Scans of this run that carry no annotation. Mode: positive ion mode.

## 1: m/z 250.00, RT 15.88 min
mz,intensity
55.055,57
65.039,42
67.054,60
69.070,48
79.059,59
81.077,73
91.059,100
95.090,70
109.101,48
115.054,69
128.062,52
152.062,40
165.070,64
240.097,98

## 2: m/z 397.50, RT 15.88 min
mz,intensity
55.055,8
59.061,64
79.059,8
91.059,26
105.071,9
115.054,15
117.070,10
128.062,22
129.070,12
187.112,100
188.115,14
269.190,9
315.195,39
316.199,8

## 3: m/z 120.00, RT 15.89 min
mz,intensity
53.039,9
55.055,18
59.049,10
62.963,7
65.039,13
67.054,19
79.059,18
81.077,13
91.059,28
93.074,8
95.053,10
98.988,100
100.079,7
105.071,10

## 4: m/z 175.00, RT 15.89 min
mz,intensity
55.055,47
65.039,57
67.054,40
69.070,42
81.077,54
89.045,39
91.059,75
93.074,45
95.090,50
105.071,48
107.087,38
115.054,100
128.062,69
172.112,48

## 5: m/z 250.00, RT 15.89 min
mz,intensity
55.055,46
67.054,43
69.070,41
79.059,45
81.077,56
83.093,32
91.059,78
95.090,57
109.101,40
115.054,56
128.062,39
152.062,32
165.070,56
240.097,100

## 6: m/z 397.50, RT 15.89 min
mz,intensity
59.061,58
79.059,8
81.077,8
91.059,26
105.071,8
115.054,14
117.070,9
128.062,21
129.070,12
187.112,100
188.115,14
269.190,10
315.195,39
316.199,9

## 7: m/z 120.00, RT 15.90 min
mz,intensity
53.039,8
55.055,17
59.049,9
62.963,8
65.039,13
67.054,19
79.059,17
81.077,13
91.059,27
93.074,8
95.053,9
98.988,100
105.046,7
105.071,10

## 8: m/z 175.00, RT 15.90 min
mz,intensity
55.055,49
65.039,60
69.070,51
79.059,44
81.077,57
89.045,42
91.059,80
93.074,51
95.090,50
105.071,49
107.087,40
115.054,100
128.062,68
172.112,44

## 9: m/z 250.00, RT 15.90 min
mz,intensity
55.055,38
67.054,41
69.070,34
79.059,40
81.077,48
91.059,80
95.090,49
105.071,28
109.101,34
115.054,54
128.062,38
152.062,30
165.070,52
240.097,100

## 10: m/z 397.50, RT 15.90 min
mz,intensity
59.061,61
67.054,8
79.059,9
91.059,25
105.071,9
115.054,14
117.070,9
128.062,21
129.070,12
187.112,100
188.115,14
269.190,9
315.195,39
316.199,9

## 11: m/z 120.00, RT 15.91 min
mz,intensity
53.039,7
55.055,15
59.049,7
62.963,7
65.039,11
67.054,16
79.059,15
81.077,11
91.059,25
93.074,7
95.053,8
98.988,100
105.046,6
105.071,9

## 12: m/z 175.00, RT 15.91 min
mz,intensity
55.055,58
65.039,63
67.054,46
69.070,54
79.059,45
81.077,64
91.059,87
93.074,51
95.090,58
105.071,52
107.087,45
115.054,100
128.062,67
172.112,43

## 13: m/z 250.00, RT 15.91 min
mz,intensity
55.055,42
65.039,31
67.054,41
69.070,35
79.059,42
81.077,51
91.059,78
95.090,50
109.101,34
115.054,51
128.062,38
152.062,33
165.070,54
240.097,100

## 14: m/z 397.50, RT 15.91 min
mz,intensity
55.055,10
59.061,67
67.054,10
79.059,11
81.077,12
91.059,30
105.071,12
115.054,15
117.070,10
128.062,23
129.070,12
187.112,100
188.115,14
315.195,40

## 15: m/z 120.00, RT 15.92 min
mz,intensity
53.039,7
55.055,14
59.049,6
62.963,8
65.039,12
67.054,16
79.059,15
81.077,12
91.059,25
93.074,8
95.053,8
98.988,100
105.046,6
105.071,8

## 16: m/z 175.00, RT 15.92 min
mz,intensity
55.055,51
65.039,61
67.054,44
69.070,49
79.059,49
81.077,67
89.045,44
91.059,91
93.074,53
95.090,58
105.071,55
107.087,46
115.054,100
128.062,71

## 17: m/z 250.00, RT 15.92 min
mz,intensity
55.055,31
65.039,24
67.054,31
69.070,26
79.059,36
81.077,39
91.059,62
95.090,40
109.101,29
115.054,42
128.062,32
152.062,25
165.070,46
240.097,100

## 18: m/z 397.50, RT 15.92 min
mz,intensity
55.055,13
59.061,70
67.054,13
79.059,14
81.077,14
91.059,34
105.071,14
115.054,17
117.070,12
128.062,26
129.070,14
187.112,100
188.115,14
315.195,39

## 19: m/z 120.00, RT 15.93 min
mz,intensity
50.015,5
53.039,7
55.055,16
59.049,8
62.963,8
65.039,13
67.054,17
79.059,16
81.077,12
91.059,27
93.074,7
95.053,8
98.988,100
105.071,9

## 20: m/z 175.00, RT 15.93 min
mz,intensity
55.055,53
65.039,61
67.054,47
69.070,48
79.059,49
81.077,70
89.045,44
91.059,89
93.074,54
95.090,62
105.071,57
107.087,48
115.054,100
128.062,70

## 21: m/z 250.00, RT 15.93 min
mz,intensity
55.055,40
65.039,34
67.054,38
69.070,32
79.059,41
81.077,44
91.059,77
95.090,46
109.101,33
115.054,51
128.062,38
152.062,32
165.070,55
240.097,100

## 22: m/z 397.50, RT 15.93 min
mz,intensity
55.055,16
59.061,81
67.054,17
79.059,18
81.077,17
91.059,40
95.090,13
105.071,17
115.054,19
128.062,28
129.070,15
187.112,100
188.115,15
315.195,38

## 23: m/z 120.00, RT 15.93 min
mz,intensity
53.039,8
55.055,15
59.049,7
62.963,9
65.039,14
67.054,18
79.059,16
81.077,13
91.059,27
93.074,7
95.053,9
98.988,100
105.046,6
105.071,9

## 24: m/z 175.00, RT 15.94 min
mz,intensity
55.055,55
65.039,59
67.054,48
69.070,48
79.059,48
81.077,64
91.059,90
93.074,52
95.090,60
105.071,57
107.087,47
115.054,100
119.086,45
128.062,69

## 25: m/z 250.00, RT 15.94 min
mz,intensity
55.055,33
65.039,29
67.054,36
69.070,27
79.059,37
81.077,43
91.059,74
95.090,42
109.101,29
115.054,49
128.062,37
152.062,29
165.070,50
240.097,100

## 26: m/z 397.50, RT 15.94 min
mz,intensity
55.055,19
59.061,96
67.054,19
79.059,21
81.077,20
91.059,46
95.090,17
105.071,20
115.054,20
128.062,28
129.070,17
187.112,100
188.115,14
315.195,38

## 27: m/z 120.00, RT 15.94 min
mz,intensity
53.039,7
55.055,15
59.049,8
62.963,8
65.039,14
67.054,17
79.059,16
81.077,13
91.059,29
93.074,8
95.053,9
98.988,100
100.079,6
105.071,9

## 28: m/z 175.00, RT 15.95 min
mz,intensity
55.055,51
65.039,62
67.054,42
69.070,43
79.059,44
81.077,59
89.045,40
91.059,85
93.074,48
95.090,55
105.071,56
107.087,44
115.054,100
128.062,72

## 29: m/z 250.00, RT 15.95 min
mz,intensity
55.055,36
65.039,26
67.054,35
69.070,28
79.059,36
81.077,43
91.059,69
95.090,45
109.101,29
115.054,46
128.062,34
152.062,28
165.070,48
240.097,100

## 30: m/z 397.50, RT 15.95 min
mz,intensity
55.055,22
59.061,100
67.054,22
69.070,14
79.059,22
81.077,24
91.059,47
95.090,18
105.071,23
115.054,20
128.062,27
129.070,15
187.112,80
315.195,27

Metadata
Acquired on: Q Exactive HF-X
Study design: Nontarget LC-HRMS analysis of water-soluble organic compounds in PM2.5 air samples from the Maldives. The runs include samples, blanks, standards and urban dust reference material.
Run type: standard
Extract: water (water-soluble organic compounds)
Material: urban dust reference material
Study: MCOH LC-Orbitrap HRMS ESI+ WSOC Dataset
Accession: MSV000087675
